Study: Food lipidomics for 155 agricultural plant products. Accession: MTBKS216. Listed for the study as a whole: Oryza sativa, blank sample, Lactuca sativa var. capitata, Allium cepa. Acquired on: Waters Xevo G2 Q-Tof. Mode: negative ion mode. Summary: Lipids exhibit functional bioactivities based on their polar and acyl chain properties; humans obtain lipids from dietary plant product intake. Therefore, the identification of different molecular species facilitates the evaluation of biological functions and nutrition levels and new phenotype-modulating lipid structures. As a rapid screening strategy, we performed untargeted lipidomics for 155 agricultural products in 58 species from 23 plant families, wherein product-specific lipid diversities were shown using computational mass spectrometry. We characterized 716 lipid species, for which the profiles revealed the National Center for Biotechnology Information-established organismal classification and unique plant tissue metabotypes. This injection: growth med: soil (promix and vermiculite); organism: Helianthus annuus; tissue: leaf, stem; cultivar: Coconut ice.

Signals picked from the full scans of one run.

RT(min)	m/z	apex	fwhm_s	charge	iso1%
1.49	695.4618	3.2e2	5	-	-
1.49	453.3204	2.3e2	4	-	-
1.50	561.3215	5.9e2	3	-	-
1.50	552.2963	2.5e2	4	-	-
1.50	144.8808	2.4e2	3	-	-
1.51	638.1635	3.9e2	5	-	-
1.52	134.0340	1.5e2	4	-	-
1.53	693.4471	1.6e2	1	-	-
1.53	561.3113	6.5e2	3	-	-
1.53	325.1834	4.3e2	3	-	-
1.53	210.9527	3.7e2	3	-	-
1.54	219.8429	6.4e2	5	-	-
1.54	257.8203	3.4e2	8	-	-
1.54	577.3073	4.8e2	3	-	-
1.54	552.2846	2.0e2	1	-	-
1.55	674.1376	3.4e2	1	-	-
1.56	673.2905	4.0e2	2	-	-
1.56	195.8099	2.4e2	4	-	-
1.57	162.8404	3.6e2	2	-	-
1.57	261.8947	2.1e2	5	-	-
1.58	252.9989	1.5e2	4	-	-
1.59	324.7168	2.0e2	3	-	-
1.60	611.2745	4.8e2	2	-	-
1.60	564.3313	4.5e2	2	-	-
1.60	613.2348	2.8e2	4	-	-
1.60	159.9809	1.6e2	3	-	-
1.60	144.8810	1.5e2	5	-	-
1.60	573.3171	2.7e2	3	-	-
1.61	552.2870	2.2e2	3	-	-
1.62	221.8427	5.0e2	14	-	-
1.62	577.2929	4.3e2	2	-	-
1.63	197.8096	4.9e2	2	-	-
1.63	199.8061	2.8e2	6	-	-
1.63	476.2842	6.3e2	3	-	-
1.63	666.0765	5.1e2	3	-	-
1.63	142.8851	3.4e2	2	-	-
1.63	160.8409	2.1e2	5	-	-
1.64	255.8233	3.8e2	3	-	-
1.64	477.2792	1.8e2	2	-	-
1.64	666.0595	4.3e2	3	-	-
1.64	195.8121	2.5e2	2	-	-
1.64	187.8652	2.4e2	3	-	-
1.65	263.8919	1.5e2	1	-	-
1.65	106.0392	2.2e2	4	-	-
1.65	303.9415	2.2e2	2	-	-
1.65	136.0500	1.9e2	2	-	-
1.65	148.0517	1.5e2	3	-	-
1.66	223.8430	2.1e2	3	-	-
1.66	134.8650	2.2e2	4	-	-
1.67	197.8060	2.8e2	4	-	-
1.67	144.8820	2.2e2	1	-	-
1.67	221.8542	5.0e2	1	-	-
1.67	320.7161	4.3e2	4	-	-
1.67	257.8190	3.5e2	2	-	-
1.68	883.4634	1.9e2	2	-	-
1.68	221.8376	4.8e2	2	-	-
1.68	299.1990	3.6e2	2	-	-
1.68	581.3702	2.4e2	2	-	-
1.70	695.4713	5.9e2	1	-	-
1.70	144.8794	1.6e2	2	-	-
1.70	223.8359	1.5e2	2	-	-
1.71	564.3304	5.2e2	3	1	49
1.71	297.8749	2.3e2	2	-	-
1.71	160.8413	2.8e2	2	-	-
1.72	195.8085	5.4e2	1	-	-
1.72	477.2860	2.1e2	1	-	-
1.72	134.8649	2.0e2	1	-	-
1.72	696.4713	1.6e2	2	-	-
1.73	160.8388	2.4e2	2	-	-
1.73	142.8839	2.8e2	3	-	-
1.73	295.2274	2.7e2	2	-	-
1.73	174.9525	1.8e2	2	-	-
1.74	210.9470	2.8e2	2	-	-
1.74	669.4498	2.2e2	3	-	-
1.75	144.9191	1.6e2	2	-	-
1.75	671.4638	5.2e2	4	-	-
1.75	476.2821	5.8e2	1	-	-
1.76	221.8393	6.0e2	7	-	-
1.76	219.8454	7.0e2	1	-	-
1.76	324.7097	1.9e2	2	-	-
1.77	197.8031	3.1e2	2	-	-
1.77	695.4567	3.0e2	2	-	-
1.77	177.9028	1.8e2	2	-	-
1.77	361.2291	6.3e2	3	-	-
1.77	195.8087	3.3e2	3	-	-
1.77	144.8813	2.9e2	2	-	-
1.77	257.8209	2.7e2	2	-	-
1.77	693.4549	2.5e2	4	-	-
1.79	696.4649	2.5e2	4	-	-
1.80	320.7137	2.0e2	5	-	-
1.81	197.8035	4.0e2	3	-	-
1.81	648.1297	2.2e2	4	-	-
1.81	771.4017	1.7e2	3	-	-
1.83	739.4134	1.9e2	3	-	-
1.84	693.4406	3.6e2	4	-	-
1.84	263.8898	2.0e2	5	-	-
1.85	257.8169	3.1e2	2	-	-
1.85	197.8110	2.8e2	5	-	-
1.85	255.8260	3.2e2	2	-	-
1.85	142.8835	2.4e2	2	-	-
1.85	160.8437	2.0e2	3	-	-
1.85	423.3130	5.3e2	4	-	-
1.85	759.4056	2.8e2	6	-	-
1.86	671.4577	5.0e2	3	-	-
1.86	259.8179	1.5e2	3	-	-
1.86	767.4304	3.9e2	3	-	-
1.86	784.4088	1.8e2	4	-	-
1.87	769.4289	3.4e2	5	-	-
1.87	123.0580	2.2e2	2	-	-
1.87	786.4194	1.6e2	2	-	-
1.87	180.8429	4.3e2	2	-	-
1.87	137.0112	2.2e2	2	-	-
1.88	261.8944	3.6e2	2	-	-
1.88	160.8461	2.4e2	2	-	-
1.88	320.7105	1.4e2	2	-	-
1.89	757.3997	3.8e2	1	-	-
1.89	697.4892	1.7e2	3	-	-
1.90	767.4223	5.2e2	2	-	-
1.90	541.3407	2.0e2	2	-	-
1.90	561.3363	4.1e2	2	-	-
1.90	562.3260	2.2e2	1	-	-
1.90	101.9357	1.9e2	2	-	-
1.90	324.7117	1.9e2	2	-	-
1.90	759.3936	1.7e2	3	-	-
1.91	160.8399	2.7e2	3	-	-
1.91	365.2698	2.4e2	2	-	-
1.91	206.9727	2.0e2	2	-	-
1.91	540.3329	6.6e2	4	-	-
1.91	695.4629	5.1e2	1	-	-
1.91	693.4517	4.3e2	5	-	-
1.92	134.8687	2.4e2	3	-	-
1.93	109.0427	4.7e2	3	-	-
1.93	453.2772	4.2e2	4	-	-
1.93	322.7163	2.5e2	1	-	-
1.93	199.8068	1.8e2	5	-	-
1.93	210.9499	1.4e2	6	-	-
1.96	142.8848	1.9e2	2	-	-
1.96	116.9286	1.8e2	2	-	-
1.96	162.8376	2.4e2	2	-	-
1.96	178.9803	1.5e2	2	-	-
1.97	176.8473	7.0e2	2	-	-
1.97	322.7143	2.3e2	1	-	-
1.97	480.3045	1.7e2	3	-	-
1.98	160.8434	2.6e2	1	-	-
1.99	158.9748	6.0e2	5	-	-
1.99	195.8133	4.9e2	2	-	-
1.99	669.4470	4.8e2	2	-	-
1.99	784.4209	2.0e2	3	-	-
1.99	770.4279	2.5e2	1	-	-
1.99	721.4218	2.2e2	2	-	-
1.99	101.9333	1.5e2	3	-	-
2.00	255.8242	3.8e2	1	-	-
2.00	318.7179	3.0e2	2	-	-
2.00	695.4691	4.5e2	6	-	-
2.01	324.7151	2.6e2	3	-	-
2.01	672.4680	2.4e2	4	-	-
2.01	713.4173	2.7e2	1	-	-
2.01	320.7151	2.1e2	2	-	-
2.02	197.8056	3.9e2	8	-	-
2.02	387.2516	6.2e2	2	-	-
2.02	223.8402	1.9e2	3	-	-
2.03	322.7091	2.9e2	2	-	-
2.03	187.8622	1.7e2	2	-	-
2.03	148.0503	1.5e2	4	-	-
2.03	255.8268	2.7e2	2	-	-
2.04	658.4091	5.0e2	3	-	-
2.04	144.9222	1.9e2	2	-	-
2.04	671.4688	4.3e2	7	-	-
2.04	540.3306	2.9e2	2	-	-
2.04	197.8104	4.3e2	3	-	-
2.04	388.2607	2.7e2	2	-	-
2.05	713.4087	3.7e2	3	-	-
2.05	160.8389	1.8e2	2	-	-
2.05	210.9512	1.4e2	2	-	-
2.06	320.7169	2.6e2	1	-	-
2.06	263.8872	1.9e2	2	-	-
2.06	695.4711	4.9e2	1	-	-
2.06	672.4660	1.6e2	5	-	-
2.06	180.8387	6.3e2	2	-	-
2.06	693.4461	3.4e2	5	-	-
2.06	870.4520	2.7e2	2	-	-
2.06	714.4076	2.0e2	3	-	-
2.06	124.0506	1.5e2	4	-	-
2.07	100.9279	4.7e2	1	-	-
2.08	933.4671	2.0e2	2	-	-
2.08	160.8423	1.9e2	2	-	-
2.08	669.4569	3.3e2	4	-	-
2.08	713.4190	3.0e2	2	-	-
2.08	142.8833	2.6e2	1	-	-
2.08	106.0405	2.2e2	2	-	-
2.09	144.8793	3.3e2	2	-	-
2.09	180.8386	6.3e2	3	-	-
2.09	1030.4777	1.9e2	2	-	-
2.10	195.8196	2.1e2	2	-	-
2.10	259.8182	1.8e2	3	-	-
2.11	768.4343	2.9e2	1	-	-
2.11	271.2257	2.8e2	1	-	-
2.11	322.7210	2.6e2	2	-	-
2.11	693.4553	2.6e2	1	-	-
2.11	927.4982	2.3e2	3	-	-
2.11	162.8352	2.0e2	3	-	-
2.12	867.5066	1.9e2	2	-	-
2.12	144.8832	1.8e2	2	-	-
2.13	136.0494	2.2e2	1	-	-
2.13	199.8057	3.0e2	2	-	-
2.14	770.4494	1.9e2	7	-	-
2.14	257.8249	2.2e2	2	-	-
2.15	158.9735	5.1e2	4	-	-
2.15	662.3409	6.1e2	6	-	-
2.15	673.2527	6.0e2	2	1	66
2.15	821.5128	2.7e2	1	-	-
2.15	602.3447	2.4e2	5	-	-
2.15	322.7187	1.6e2	3	-	-
2.16	195.8111	3.3e2	5	-	-
2.16	551.3431	2.6e2	4	-	-
2.17	627.3613	4.9e2	4	-	-
2.18	601.3433	4.0e2	2	-	-
2.18	551.3664	2.8e2	3	-	-
2.18	210.9534	1.9e2	3	-	-
2.19	662.3290	4.7e2	5	-	-
2.19	672.4616	2.2e2	3	-	-
2.20	600.3475	5.4e2	5	-	-
2.20	751.4364	2.8e2	3	-	-
2.21	622.1119	3.2e2	3	-	-
2.22	528.1733	1.9e2	5	-	-
2.23	518.1543	3.3e2	2	-	-
2.23	467.2415	3.2e2	3	-	-
2.24	562.0992	5.5e2	5	-	-
2.24	136.0528	2.3e2	4	-	-
2.24	696.4570	2.0e2	5	-	-
2.24	271.2274	2.5e2	4	-	-
2.25	144.9262	1.7e2	4	-	-
2.25	155.8659	1.6e2	4	-	-
2.27	144.8830	3.2e2	4	-	-
2.28	162.8426	1.6e2	4	-	-
2.28	402.2670	2.8e2	4	-	-
2.28	451.3383	2.2e2	2	-	-
2.29	660.4290	5.0e2	5	-	-
2.29	697.4835	2.9e2	3	-	-
2.29	257.8197	3.1e2	4	-	-
2.30	401.2724	4.6e2	3	-	-
2.30	669.4575	2.4e2	3	-	-
2.31	162.8390	2.3e2	4	-	-
2.32	746.4169	4.3e2	3	-	-
2.32	708.4342	3.2e2	3	-	-
2.32	106.0422	1.7e2	5	-	-
2.32	967.5759	1.5e2	3	-	-
2.33	671.4597	4.5e2	2	-	-
2.33	101.9334	2.1e2	4	-	-
2.33	322.7099	1.7e2	5	-	-
2.33	793.4556	1.6e2	3	-	-
2.34	868.2926	2.7e2	3	-	-
2.34	255.8148	2.0e2	4	-	-
2.35	825.3852	2.2e2	3	-	-
2.35	174.9530	2.0e2	4	-	-
2.36	696.4842	2.0e2	3	-	-
2.36	670.4559	1.6e2	2	-	-
2.36	671.4665	6.0e2	2	-	-
2.36	782.4220	2.9e2	2	-	-
2.36	791.4362	2.3e2	2	-	-
2.37	695.4601	5.9e2	3	-	-
2.37	220.8422	3.7e2	1	-	-
2.37	451.3076	2.7e2	2	-	-
2.37	142.8823	2.3e2	2	-	-
2.37	159.9787	1.8e2	4	-	-
2.38	199.8095	2.7e2	6	-	-
2.38	773.4526	2.5e2	2	-	-
2.38	255.8251	2.5e2	4	-	-
2.38	695.4720	5.8e2	2	-	-
2.38	693.4510	4.7e2	7	-	-
2.38	766.4350	3.3e2	3	-	-
2.38	610.3818	2.9e2	3	-	-
2.38	871.5227	2.7e2	2	-	-
2.38	322.7153	2.6e2	6	-	-
2.38	144.9228	1.6e2	3	-	-
2.39	285.2441	6.0e2	2	-	-
2.39	195.8096	4.7e2	7	-	-
2.39	257.8209	3.2e2	2	-	-
2.39	278.2237	3.0e2	2	-	-
2.39	707.4325	2.5e2	2	-	-
2.39	879.4159	2.3e2	2	-	-
2.39	107.0255	1.6e2	4	-	-
2.39	123.0534	2.0e2	3	-	-
2.40	756.4266	2.0e2	3	-	-
2.40	180.8392	5.9e2	4	-	-
2.40	636.3773	2.2e2	3	-	-
2.40	322.7212	1.9e2	4	-	-
2.40	817.4067	1.5e2	3	-	-
2.40	221.8429	4.7e2	6	-	-
2.40	495.3414	2.5e2	3	-	-
2.40	101.9284	1.6e2	1	-	-
2.41	869.4661	4.4e2	2	-	-
2.41	783.4467	3.8e2	2	-	-
2.41	144.8797	2.7e2	1	-	-
2.41	766.4487	3.6e2	2	-	-
2.42	799.4851	6.9e2	3	-	-
2.43	647.4150	2.0e2	2	-	-
2.43	869.4750	3.4e2	2	-	-
2.43	199.8020	2.2e2	2	-	-
2.43	137.0110	1.6e2	2	-	-
2.43	160.8406	3.3e2	2	-	-
2.43	662.4059	1.8e2	1	-	-
2.44	695.4567	3.8e2	1	-	-
2.44	696.4724	2.6e2	3	-	-
2.44	755.4526	1.8e2	1	-	-
2.44	853.4679	3.7e2	2	-	-
2.44	699.4802	2.2e2	2	-	-
2.45	672.4471	1.5e2	1	-	-
2.45	219.8497	6.4e2	2	-	-
2.45	169.8796	1.7e2	3	-	-
2.45	257.8157	2.2e2	3	-	-
2.46	106.0427	1.7e2	4	-	-
2.46	635.3795	3.0e2	1	-	-
2.46	697.4783	2.2e2	5	-	-
2.47	180.8408	5.3e2	3	-	-
2.47	343.2837	3.7e2	3	-	-
2.47	101.9338	1.9e2	2	-	-
2.48	610.3715	2.3e2	2	-	-
2.48	320.7263	1.6e2	2	-	-
2.48	219.8448	5.9e2	3	-	-
2.48	799.4968	1.8e2	2	-	-
2.48	694.4522	1.6e2	3	-	-
2.48	137.0064	1.6e2	2	-	-
2.49	410.2980	3.9e2	2	-	-
2.49	868.5180	2.4e2	2	-	-
2.50	465.3134	6.8e2	2	-	-
2.50	199.7969	1.5e2	3	-	-
2.51	775.4737	2.2e2	1	-	-
2.51	466.3237	1.8e2	1	-	-
2.51	851.4982	5.2e2	2	-	-
2.51	740.4640	1.9e2	3	-	-
2.52	693.4591	4.2e2	3	1	63
2.52	144.9222	1.8e2	1	-	-
2.53	805.5106	3.0e2	2	-	-
2.53	180.8423	5.3e2	3	-	-
2.53	197.8113	5.2e2	2	-	-
2.53	653.4250	4.1e2	3	-	-
2.53	221.8474	2.6e2	2	-	-
2.53	806.5214	2.5e2	2	-	-
2.53	144.8778	1.7e2	2	-	-
2.53	137.0110	1.6e2	1	-	-
2.53	123.0588	2.9e2	2	-	-
2.53	672.4633	2.6e2	2	-	-
2.54	652.4151	5.9e2	1	-	-
2.54	646.4182	4.1e2	3	-	-
2.54	867.4992	3.1e2	1	-	-
2.55	219.8485	6.0e2	4	-	-
2.55	755.4560	2.8e2	4	1	55
2.55	691.4309	2.7e2	3	-	-
2.55	107.0264	2.3e2	2	-	-
2.55	199.8043	2.1e2	1	-	-
2.55	635.3947	4.5e2	4	-	-
2.55	884.5199	2.6e2	2	-	-
2.56	136.0500	6.4e2	2	-	-
2.56	477.3268	4.0e2	2	-	-
2.56	540.3280	2.6e2	2	-	-
2.57	523.3614	6.7e2	3	1	33
2.57	634.4094	4.9e2	6	-	-
2.57	478.3222	2.5e2	2	-	-
2.57	159.9761	2.2e2	6	-	-
2.57	124.0538	1.5e2	4	-	-
2.58	160.8440	1.5e2	5	-	-
2.59	430.1484	6.1e2	4	-	-
2.59	221.8421	3.6e2	5	-	-
2.59	420.2635	2.2e2	3	-	-
2.59	447.1456	1.5e2	4	-	-
2.61	257.8185	3.2e2	6	-	-
2.61	366.2742	2.9e2	2	-	-
2.61	369.1998	2.8e2	4	-	-
2.61	320.7178	2.4e2	3	-	-
2.62	868.5128	5.1e2	6	-	-
2.62	844.4892	1.7e2	3	-	-
2.63	841.4833	6.4e2	6	1	77
2.63	903.4850	4.1e2	5	-	-
2.63	785.4571	5.8e2	2	-	-
2.63	672.4756	2.7e2	7	-	-
2.63	199.8062	2.5e2	4	-	-
2.64	872.5378	4.8e2	4	-	-
2.64	873.5283	3.0e2	3	-	-
2.64	480.3396	2.7e2	6	-	-
2.64	101.9332	2.6e2	2	-	-
2.64	853.5341	2.3e2	4	-	-
2.64	966.4878	1.9e2	2	-	-
2.64	669.4587	3.7e2	2	-	-
2.64	195.8100	3.3e2	5	-	-
2.64	142.8833	1.8e2	3	-	-
2.64	225.7973	1.8e2	2	-	-
2.64	299.2569	5.6e2	2	1	26
2.64	219.8437	5.2e2	6	-	-
2.64	699.4718	1.5e2	3	-	-
2.65	693.4574	6.1e2	3	-	-
2.65	160.8387	2.3e2	5	-	-
2.65	195.8181	2.3e2	2	-	-
2.66	869.5137	2.6e2	1	-	-
2.66	158.9767	5.6e2	2	-	-
2.66	785.4644	3.0e2	2	-	-
2.66	124.0514	1.6e2	2	-	-
2.67	673.4927	1.7e2	2	-	-
2.67	671.4697	7.0e2	11	1	35
2.67	852.5071	2.5e2	2	1	66
